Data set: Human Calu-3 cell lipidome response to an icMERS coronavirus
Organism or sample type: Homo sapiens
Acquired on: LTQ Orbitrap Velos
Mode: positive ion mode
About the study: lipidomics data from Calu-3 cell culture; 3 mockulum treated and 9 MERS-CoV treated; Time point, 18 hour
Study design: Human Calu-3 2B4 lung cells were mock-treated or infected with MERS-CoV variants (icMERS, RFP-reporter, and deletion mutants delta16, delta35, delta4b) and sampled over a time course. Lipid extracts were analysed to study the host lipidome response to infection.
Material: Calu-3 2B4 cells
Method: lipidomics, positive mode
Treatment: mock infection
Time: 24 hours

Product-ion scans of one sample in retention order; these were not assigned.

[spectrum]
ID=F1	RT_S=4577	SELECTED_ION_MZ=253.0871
m/z	Relative
138.054	84
169.016	119
192.999	621
195.043	319
196.119	185
207.209	97
211.026	1000
217.176	124
235.140	819
236.205	164

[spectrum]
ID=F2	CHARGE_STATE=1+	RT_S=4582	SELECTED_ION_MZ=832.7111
m/z	Relative
184.015	1000
184.842	49
355.173	54
561.622	84
747.709	53
772.779	95
773.738	83
774.765	70
814.832	189
815.923	106

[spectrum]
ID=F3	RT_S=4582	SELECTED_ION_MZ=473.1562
m/z	Relative
103.075	74
116.968	80
195.036	1000
237.082	647
267.118	35
325.164	39
341.162	42
361.156	281
399.195	54
417.218	922

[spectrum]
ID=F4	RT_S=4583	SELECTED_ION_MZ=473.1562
m/z	Relative
195.011	106
237.011	1000
399.357	33
413.267	97
415.337	81
417.176	639
455.382	288
456.265	43

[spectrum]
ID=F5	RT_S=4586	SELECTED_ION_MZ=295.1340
m/z	Relative
122.983	74
179.090	76
207.094	71
221.203	82
235.080	235
237.086	335
253.213	125
259.245	77
277.201	1000
278.198	107

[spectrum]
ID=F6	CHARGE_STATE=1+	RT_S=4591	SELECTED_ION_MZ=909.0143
m/z	Relative
146.982	50
184.073	1000
283.017	67
398.992	43
400.995	176
601.265	31
607.561	49
627.526	54
674.947	199
850.967	70

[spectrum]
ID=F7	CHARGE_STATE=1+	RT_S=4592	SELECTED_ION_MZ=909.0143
m/z	Relative
607.731	109
625.644	111
627.679	191
649.767	89
824.697	159
848.598	111
849.757	218
850.987	1000
890.943	208
891.893	145

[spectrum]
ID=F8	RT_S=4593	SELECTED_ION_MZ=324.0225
m/z	Relative
235.138	103
263.214	130
264.030	507
265.077	487
266.142	143
289.336	85
296.217	103
305.198	568
306.221	1000
307.248	316

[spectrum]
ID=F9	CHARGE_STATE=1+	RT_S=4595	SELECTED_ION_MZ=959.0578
m/z	Relative
576.601	264
659.696	233
874.016	276
898.447	220
899.077	170
899.823	286
901.020	832
924.066	184
941.010	876
942.054	1000

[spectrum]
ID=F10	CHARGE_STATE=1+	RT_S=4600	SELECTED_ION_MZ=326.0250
m/z	Relative
137.114	49
265.151	127
266.011	1000
267.035	334
268.130	66
280.298	57
284.224	116
307.314	317
308.226	461
309.196	185

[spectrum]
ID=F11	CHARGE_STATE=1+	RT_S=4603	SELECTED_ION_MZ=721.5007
m/z	Relative
184.073	1000
185.076	115
356.386	32

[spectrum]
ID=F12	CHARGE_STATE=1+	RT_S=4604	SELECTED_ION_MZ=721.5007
m/z	Relative
184.026	634
356.409	472
636.314	310
661.664	743
662.758	224
663.635	364
685.634	330
702.933	433
703.674	1000
704.541	355

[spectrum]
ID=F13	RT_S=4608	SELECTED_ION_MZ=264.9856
m/z	Relative
221.992	132
222.976	1000
223.978	387
224.978	91
247.241	43
247.971	34
251.982	31
264.986	460

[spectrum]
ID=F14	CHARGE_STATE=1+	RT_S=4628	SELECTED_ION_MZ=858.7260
m/z	Relative
183.993	1000
622.798	38
773.732	31
798.746	93
799.647	47
801.295	34
840.820	129
841.759	57

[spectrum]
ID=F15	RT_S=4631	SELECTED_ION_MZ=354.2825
m/z	Relative
103.027	1000
175.067	572
294.208	53
294.995	34
296.161	48
318.276	51
336.301	226
337.275	324

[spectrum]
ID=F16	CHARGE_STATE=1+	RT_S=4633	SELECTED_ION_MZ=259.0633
m/z	Relative
156.932	403
175.141	250
199.055	344
211.067	219
215.092	380
216.105	186
217.055	921
231.143	248
241.092	1000
242.057	354

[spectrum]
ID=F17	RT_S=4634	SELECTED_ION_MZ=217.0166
m/z	Relative
59.064	184
114.042	77
115.060	53
155.110	308
156.027	36
157.035	1000
158.062	84
173.129	390
175.211	118
198.951	514

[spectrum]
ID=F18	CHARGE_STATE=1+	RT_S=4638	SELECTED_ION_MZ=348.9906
m/z	Relative
109.101	843
179.026	589
222.975	603
246.769	849
281.219	458
288.984	1000
291.086	517
330.277	529
331.243	763
331.304	493

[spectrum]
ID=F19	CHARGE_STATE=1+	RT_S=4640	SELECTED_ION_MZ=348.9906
m/z	Relative
261.263	116
289.161	276
290.292	88
291.180	175
307.073	170
313.259	96
321.316	85
330.392	176
331.230	1000
332.287	117

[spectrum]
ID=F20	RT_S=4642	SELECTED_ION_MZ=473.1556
m/z	Relative
103.075	98
116.968	99
184.986	41
195.036	1000
237.083	674
289.737	38
305.093	52
361.156	338
417.218	991
468.044	40

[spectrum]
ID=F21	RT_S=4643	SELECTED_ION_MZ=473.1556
m/z	Relative
194.992	92
237.024	1000
361.077	60
388.039	60
413.232	101
415.260	91
417.242	585
454.336	50
455.298	198
456.287	113

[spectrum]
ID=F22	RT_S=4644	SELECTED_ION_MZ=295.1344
m/z	Relative
123.062	97
178.951	140
221.231	115
235.180	223
237.125	234
249.158	103
253.116	104
259.159	136
277.222	1000
278.300	107

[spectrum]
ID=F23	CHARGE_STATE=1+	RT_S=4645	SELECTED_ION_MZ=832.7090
m/z	Relative
183.987	1000
355.104	65
575.442	47
747.707	131
772.637	99
773.486	95
774.487	59
775.352	57
814.736	175
815.897	148

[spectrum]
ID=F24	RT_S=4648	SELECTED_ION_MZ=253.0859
m/z	Relative
138.130	82
150.967	50
169.035	110
193.075	538
195.005	213
196.213	245
210.973	1000
217.186	55
235.100	763
236.161	148

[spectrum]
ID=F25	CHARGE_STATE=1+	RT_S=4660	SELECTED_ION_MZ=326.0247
m/z	Relative
251.151	67
265.053	167
265.992	1000
266.984	421
268.012	80
284.206	57
290.165	75
307.272	405
308.213	488
309.271	194

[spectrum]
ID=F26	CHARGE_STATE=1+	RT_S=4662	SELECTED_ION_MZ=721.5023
m/z	Relative
184.045	455
636.342	216
637.249	256
661.519	509
662.660	276
663.638	238
685.573	295
702.792	199
703.709	1000
704.766	331

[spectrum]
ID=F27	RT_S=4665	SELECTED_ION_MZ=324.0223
m/z	Relative
222.976	183
264.003	424
264.986	1000

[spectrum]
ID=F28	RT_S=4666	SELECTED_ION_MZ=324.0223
m/z	Relative
179.063	155
179.981	154
263.126	167
264.019	759
264.998	616
266.136	157
282.161	162
305.201	618
306.235	1000
307.177	180

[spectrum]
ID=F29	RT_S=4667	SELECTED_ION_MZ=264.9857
m/z	Relative
221.992	98
222.976	1000
223.978	320
224.978	50
247.242	43
247.971	36
264.986	800

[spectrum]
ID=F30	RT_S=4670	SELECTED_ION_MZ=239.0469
m/z	Relative
116.968	573
117.971	240
138.000	704
162.000	372
179.026	872
180.995	451
182.153	136
195.036	416
196.039	1000
197.040	521

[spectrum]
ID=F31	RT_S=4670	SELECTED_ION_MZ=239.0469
m/z	Relative
133.044	42
178.086	40
178.979	1000
181.062	54
182.067	75
194.962	205
195.974	470
196.956	314
203.130	39
221.123	360

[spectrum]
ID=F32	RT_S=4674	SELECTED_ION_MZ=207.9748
m/z	Relative
123.101	122
150.178	107
151.171	414
152.006	154
162.039	146
166.054	276
167.014	267
189.142	357
190.141	1000
191.159	696

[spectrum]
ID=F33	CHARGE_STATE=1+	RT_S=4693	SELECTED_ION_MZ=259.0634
m/z	Relative
156.960	259
159.154	137
177.088	232
185.135	187
199.185	174
213.172	234
216.108	149
217.020	953
240.233	314
241.197	1000

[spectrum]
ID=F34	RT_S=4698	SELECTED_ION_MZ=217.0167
m/z	Relative
58.993	204
115.063	57
155.144	238
157.061	1000
157.971	98
173.076	457
175.118	115
175.991	61
199.123	462
200.186	61

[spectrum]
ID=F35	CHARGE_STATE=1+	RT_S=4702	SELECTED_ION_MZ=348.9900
m/z	Relative
104.993	693
109.101	880
123.080	862
123.116	533
138.000	632
184.985	468
222.976	550
288.982	1000
331.262	429
331.956	447

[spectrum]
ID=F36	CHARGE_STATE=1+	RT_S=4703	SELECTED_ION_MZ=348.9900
m/z	Relative
267.042	128
275.284	124
289.212	313
291.237	341
303.359	108
305.151	98
313.335	159
330.314	169
331.263	1000
332.305	154

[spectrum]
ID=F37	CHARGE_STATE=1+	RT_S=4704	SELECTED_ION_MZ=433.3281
m/z	Relative
98.984	1000
104.992	168
123.116	48
138.000	43
149.023	568
179.027	54
186.995	159
208.953	142
210.949	238
238.999	81

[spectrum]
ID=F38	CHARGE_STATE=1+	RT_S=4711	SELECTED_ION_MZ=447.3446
m/z	Relative
85.045	278
99.018	216
141.048	858
148.921	89
289.050	1000
307.165	366
429.464	57

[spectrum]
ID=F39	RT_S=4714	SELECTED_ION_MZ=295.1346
m/z	Relative
123.016	88
179.018	187
221.157	94
235.092	166
237.079	259
249.292	86
253.087	125
259.190	105
277.179	1000
278.170	182

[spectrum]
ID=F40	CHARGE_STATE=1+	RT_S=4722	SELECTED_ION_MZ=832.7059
m/z	Relative
184.063	1000
300.366	81
355.129	107
747.545	115
772.599	128
773.501	163
774.441	66
775.274	87
814.880	270
815.721	113

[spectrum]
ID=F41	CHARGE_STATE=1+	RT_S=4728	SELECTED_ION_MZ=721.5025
m/z	Relative
184.015	386
637.108	212
647.591	135
660.899	214
661.636	462
663.444	429
677.683	132
702.734	243
703.622	1000
704.587	287

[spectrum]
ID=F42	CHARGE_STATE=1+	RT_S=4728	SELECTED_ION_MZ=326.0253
m/z	Relative
98.984	112
183.022	47
223.994	345
224.978	632
233.036	55
249.973	163
266.005	159
266.986	1000
267.009	277
267.992	78

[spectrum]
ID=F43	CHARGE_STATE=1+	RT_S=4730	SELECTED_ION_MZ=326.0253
m/z	Relative
182.999	79
197.048	126
245.115	76
251.004	256
253.184	79
266.990	1000
285.254	60
308.202	113
309.195	344
310.239	83

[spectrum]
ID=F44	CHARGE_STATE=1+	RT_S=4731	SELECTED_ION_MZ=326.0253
m/z	Relative
181.073	57
238.197	59
265.105	125
265.966	1000
266.971	311
268.135	114
283.328	84
307.194	279
308.229	373
309.196	109

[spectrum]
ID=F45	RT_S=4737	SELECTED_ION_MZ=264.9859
m/z	Relative
221.992	100
222.976	1000
223.978	294
224.978	41
247.242	36
247.971	31
264.986	775

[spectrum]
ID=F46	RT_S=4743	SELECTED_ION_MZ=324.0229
m/z	Relative
222.976	173
239.000	31
264.003	457
264.986	1000

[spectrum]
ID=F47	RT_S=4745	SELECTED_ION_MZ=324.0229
m/z	Relative
178.970	275
179.972	209
235.137	169
264.167	759
265.089	808
266.167	254
282.211	249
305.374	814
306.257	1000
307.215	355

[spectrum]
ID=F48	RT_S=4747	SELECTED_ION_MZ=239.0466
m/z	Relative
116.968	408
117.971	163
138.000	597
162.000	310
179.027	965
180.995	416
182.153	110
195.036	397
196.039	1000
197.040	579

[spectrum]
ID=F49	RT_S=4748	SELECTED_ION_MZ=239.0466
m/z	Relative
132.980	46
178.023	46
178.973	1000
181.040	57
182.182	73
194.971	271
195.979	586
196.973	399
221.103	337
222.184	64

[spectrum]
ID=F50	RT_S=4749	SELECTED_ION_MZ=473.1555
m/z	Relative
95.085	49
103.075	57
104.992	67
116.968	150
195.036	1000
237.082	198
296.941	77
305.093	130
361.156	449
417.218	604

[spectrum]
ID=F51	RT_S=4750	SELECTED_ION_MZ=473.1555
m/z	Relative
194.944	74
237.050	1000
388.145	59
413.144	190
415.214	139
417.303	766
437.200	55
454.430	86
455.427	272
456.152	56

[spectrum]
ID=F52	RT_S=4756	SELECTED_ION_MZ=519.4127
m/z	Relative
434.097	106
435.014	86
445.408	131
457.498	99
458.535	81
459.321	309
461.295	315
483.479	138
501.531	1000
502.470	213

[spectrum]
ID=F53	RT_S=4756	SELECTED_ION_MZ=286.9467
m/z	Relative
104.992	1000
177.067	156

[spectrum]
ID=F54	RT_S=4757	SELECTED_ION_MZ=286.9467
m/z	Relative
104.925	1000
177.032	121
205.086	189
213.166	118
227.093	157
229.076	179
241.239	103
245.067	102
269.266	563
270.220	112

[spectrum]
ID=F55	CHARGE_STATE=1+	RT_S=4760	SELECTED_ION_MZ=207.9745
m/z	Relative
121.053	402
125.091	454
148.138	407
151.189	668
165.095	180
166.037	510
167.051	945
180.201	340
190.233	1000
191.100	828

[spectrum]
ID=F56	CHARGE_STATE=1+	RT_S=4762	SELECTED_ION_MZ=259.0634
m/z	Relative
156.946	354
177.113	324
199.111	511
201.102	211
215.158	239
217.023	963
223.173	190
240.214	374
241.213	1000
242.136	458

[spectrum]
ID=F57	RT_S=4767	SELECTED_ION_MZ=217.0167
m/z	Relative
59.078	165
115.042	60
135.030	45
154.973	263
156.964	1000
157.956	158
173.089	379
174.971	126
198.199	70
199.111	648

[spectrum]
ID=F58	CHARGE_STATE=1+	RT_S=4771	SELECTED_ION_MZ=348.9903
m/z	Relative
264.063	99
267.033	157
289.196	211
291.111	302
303.260	88
305.223	77
321.362	81
330.269	91
331.283	1000
332.383	214

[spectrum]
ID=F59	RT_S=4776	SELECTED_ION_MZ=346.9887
m/z	Relative
187.092	149
203.086	118
262.084	158
287.036	436
289.258	224
301.143	196
305.091	157
319.304	144
329.287	1000
330.246	153

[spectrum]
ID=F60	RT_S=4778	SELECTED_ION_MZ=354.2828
m/z	Relative
103.031	1000
175.089	502
269.109	30
294.125	45
295.067	41
336.337	197
337.280	308

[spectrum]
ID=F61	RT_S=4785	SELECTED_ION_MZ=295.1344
m/z	Relative
123.009	90
137.083	96
179.025	140
207.186	112
235.052	454
237.085	336
259.276	86
276.234	87
277.217	1000
278.244	105

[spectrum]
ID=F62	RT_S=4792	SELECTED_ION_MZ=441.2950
m/z	Relative
259.105	186
309.237	190
315.187	157
353.332	175
357.159	142
367.223	235
381.227	539
383.158	371
423.335	1000
424.390	148

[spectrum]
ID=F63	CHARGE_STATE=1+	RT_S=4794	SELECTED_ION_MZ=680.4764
m/z	Relative
595.359	260
598.438	141
617.150	120
620.599	287
621.445	144
622.452	263
623.353	248
624.432	269
662.522	1000
663.540	607

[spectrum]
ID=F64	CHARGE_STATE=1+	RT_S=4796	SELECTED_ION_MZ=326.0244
m/z	Relative
98.984	111
223.994	319
224.978	565
233.036	36
249.973	123
266.005	131
266.986	1000
267.010	229
267.992	71

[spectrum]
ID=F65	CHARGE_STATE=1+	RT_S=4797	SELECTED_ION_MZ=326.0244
m/z	Relative
182.960	83
197.115	90
245.084	74
250.979	240
266.980	1000
269.155	66
285.185	77
308.158	80
309.159	313
310.181	80

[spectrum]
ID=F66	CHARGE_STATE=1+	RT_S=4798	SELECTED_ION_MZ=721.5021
m/z	Relative
147.101	36
184.073	1000
185.077	110
316.899	58
375.757	35
400.996	115

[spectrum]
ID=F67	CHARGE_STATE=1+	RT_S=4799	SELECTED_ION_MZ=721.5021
m/z	Relative
183.971	237
636.042	209
636.840	278
661.430	515
662.339	181
663.264	349
677.266	184
702.921	190
703.654	1000
704.682	190

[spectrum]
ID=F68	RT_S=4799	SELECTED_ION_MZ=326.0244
m/z	Relative
223.978	43
224.978	198
266.005	450
266.989	1000

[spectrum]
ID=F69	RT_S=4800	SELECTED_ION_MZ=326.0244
m/z	Relative
181.010	56
263.240	49
265.088	79
265.973	1000
267.083	352
284.093	71
289.164	48
307.208	216
308.225	355
309.202	122

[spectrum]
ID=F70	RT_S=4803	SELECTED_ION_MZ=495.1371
m/z	Relative
259.064	1000
383.140	157
439.202	550

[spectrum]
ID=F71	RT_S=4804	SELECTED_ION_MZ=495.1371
m/z	Relative
259.026	1000
383.207	44
407.407	45
413.227	46
434.669	48
435.334	130
437.349	57
439.204	987
476.431	91
477.434	182

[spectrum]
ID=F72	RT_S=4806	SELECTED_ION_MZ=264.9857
m/z	Relative
221.992	88
222.976	1000
223.978	323
224.978	50
247.241	34
264.986	798

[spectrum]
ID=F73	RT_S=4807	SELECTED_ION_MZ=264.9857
m/z	Relative
149.159	50
177.120	84
181.074	56
205.051	107
207.104	85
222.111	52
223.084	85
229.226	53
246.175	131
247.226	1000

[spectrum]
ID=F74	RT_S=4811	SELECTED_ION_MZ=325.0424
m/z	Relative
180.981	127
251.167	84
265.027	1000
265.988	262
267.104	211
283.151	81
289.197	74
306.255	211
307.207	636
308.206	83

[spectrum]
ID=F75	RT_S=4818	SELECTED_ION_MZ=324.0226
m/z	Relative
178.982	178
238.954	277
263.256	246
264.000	784
264.976	690
266.045	199
282.053	217
305.269	734
306.247	1000
307.228	343

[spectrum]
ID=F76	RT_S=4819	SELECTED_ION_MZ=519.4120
m/z	Relative
435.111	136
437.283	122
445.279	116
457.390	123
459.238	583
460.559	151
461.413	234
483.359	136
501.408	1000
502.479	242

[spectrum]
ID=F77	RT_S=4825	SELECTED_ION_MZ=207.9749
m/z	Relative
109.118	144
123.041	332
150.176	148
152.063	248
162.126	260
164.104	187
166.130	546
180.171	219
190.137	432
191.127	1000

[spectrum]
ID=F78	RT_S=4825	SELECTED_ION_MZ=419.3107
m/z	Relative
149.023	1000
276.303	126
318.964	173
320.752	118
331.295	136
359.044	185
360.841	469
361.173	143
401.310	124
401.357	134

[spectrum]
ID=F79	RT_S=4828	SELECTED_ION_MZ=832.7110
m/z	Relative
183.979	1000
355.089	74
561.663	92
747.445	125
748.392	71
772.917	125
773.586	165
774.445	66
814.850	269
815.887	139

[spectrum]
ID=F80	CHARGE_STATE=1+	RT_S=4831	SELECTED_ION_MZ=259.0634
m/z	Relative
156.875	304
175.164	118
177.009	134
199.098	309
201.131	127
203.101	178
216.913	1000
231.274	147
240.278	102
241.110	516

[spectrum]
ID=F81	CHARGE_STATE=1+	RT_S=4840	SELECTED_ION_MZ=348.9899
m/z	Relative
187.016	105
263.954	107
264.745	72
267.103	208
289.101	287
291.024	262
305.279	151
307.117	114
331.240	1000
332.317	114

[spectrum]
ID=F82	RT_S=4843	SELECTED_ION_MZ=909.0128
m/z	Relative
607.675	175
625.519	141
627.680	210
823.664	180
824.747	239
848.765	177
849.803	625
850.955	1000
890.871	216
891.838	238

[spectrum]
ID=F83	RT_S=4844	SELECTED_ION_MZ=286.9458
m/z	Relative
104.992	1000
177.067	239

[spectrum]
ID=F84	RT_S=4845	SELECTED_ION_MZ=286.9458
m/z	Relative
104.928	1000
205.018	249
213.197	93
226.184	126
227.171	199
228.965	260
243.250	111
245.115	138
268.318	94
269.304	522

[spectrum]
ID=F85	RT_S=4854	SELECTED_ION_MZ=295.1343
m/z	Relative
137.044	100
179.004	160
235.087	303
237.063	391
249.214	172
253.160	109
259.298	105
267.187	98
277.135	1000
278.255	179

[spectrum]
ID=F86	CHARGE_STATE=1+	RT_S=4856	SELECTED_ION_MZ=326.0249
m/z	Relative
98.984	120
223.994	306
224.978	530
233.035	52
249.974	136
266.005	134
266.986	1000
267.010	236
267.992	73

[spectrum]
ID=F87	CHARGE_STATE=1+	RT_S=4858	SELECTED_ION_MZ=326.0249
m/z	Relative
133.032	67
197.079	99
244.969	97
250.918	264
253.213	76
267.077	1000
269.140	77
308.240	78
309.214	333
310.168	78

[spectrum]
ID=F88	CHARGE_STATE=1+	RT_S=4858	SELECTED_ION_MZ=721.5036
m/z	Relative
151.111	48
184.073	1000
185.077	142
226.978	45
285.157	42
297.843	44
348.671	51
400.995	59
655.562	56
716.463	46

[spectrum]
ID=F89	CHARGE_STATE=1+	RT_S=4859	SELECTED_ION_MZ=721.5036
m/z	Relative
183.980	411
636.172	375
637.277	270
660.863	195
661.533	415
662.747	360
663.518	379
703.068	470
703.772	1000
704.676	397

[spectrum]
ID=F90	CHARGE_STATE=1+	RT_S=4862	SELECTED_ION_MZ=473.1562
m/z	Relative
103.075	90
104.992	75
116.968	273
195.035	1000
237.083	145
263.047	78
305.094	228
319.106	80
361.155	558
417.218	290

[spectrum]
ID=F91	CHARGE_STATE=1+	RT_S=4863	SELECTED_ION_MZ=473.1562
m/z	Relative
195.049	67
237.061	1000
388.124	60
412.757	64
413.383	93
415.236	90
417.298	614
454.438	75
455.455	236
456.461	79

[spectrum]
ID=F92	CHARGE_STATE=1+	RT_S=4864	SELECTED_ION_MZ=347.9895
m/z	Relative
205.185	203
263.107	294
288.126	332
290.166	198
291.293	178
306.235	320
319.327	208
329.400	285
330.246	1000
331.197	260

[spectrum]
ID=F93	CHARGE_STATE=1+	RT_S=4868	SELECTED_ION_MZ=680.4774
m/z	Relative
595.307	287
620.386	300
621.206	210
622.313	192
623.185	284
624.404	323
644.583	121
645.574	160
662.516	1000
663.555	410

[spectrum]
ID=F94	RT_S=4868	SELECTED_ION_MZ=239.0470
m/z	Relative
116.968	433
117.971	174
138.000	316
162.000	175
179.027	540
180.995	204
182.153	85
195.036	424
196.039	1000
197.040	493

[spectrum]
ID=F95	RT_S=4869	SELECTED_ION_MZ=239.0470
m/z	Relative
124.108	61
133.080	89
179.011	1000
181.151	66
182.161	125
195.039	315
196.045	672
197.020	550
221.186	386
222.187	98

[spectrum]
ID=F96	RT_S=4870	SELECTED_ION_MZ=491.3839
m/z	Relative
270.322	130
389.163	111
409.082	256
417.308	116
431.247	591
433.265	219
447.412	122
455.384	126
473.405	1000
474.356	328

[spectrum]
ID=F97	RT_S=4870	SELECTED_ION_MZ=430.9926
m/z	Relative
98.984	1000
104.992	417
208.953	206
210.950	86
311.294	404
312.296	123
316.927	63
343.012	50
344.677	44
361.025	36

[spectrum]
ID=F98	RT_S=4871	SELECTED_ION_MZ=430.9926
m/z	Relative
237.037	292
311.356	694
318.978	408
320.944	1000
343.095	297
349.013	449
371.219	368
373.150	306
412.442	350
413.313	637

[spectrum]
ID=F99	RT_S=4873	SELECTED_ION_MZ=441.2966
m/z	Relative
259.069	162
309.201	185
315.227	242
353.249	186
357.216	185
359.147	276
381.260	630
383.139	394
423.310	1000
424.291	180

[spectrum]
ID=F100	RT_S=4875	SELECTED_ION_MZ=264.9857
m/z	Relative
221.992	92
222.976	1000
223.978	343
224.978	60
247.242	37
264.986	805
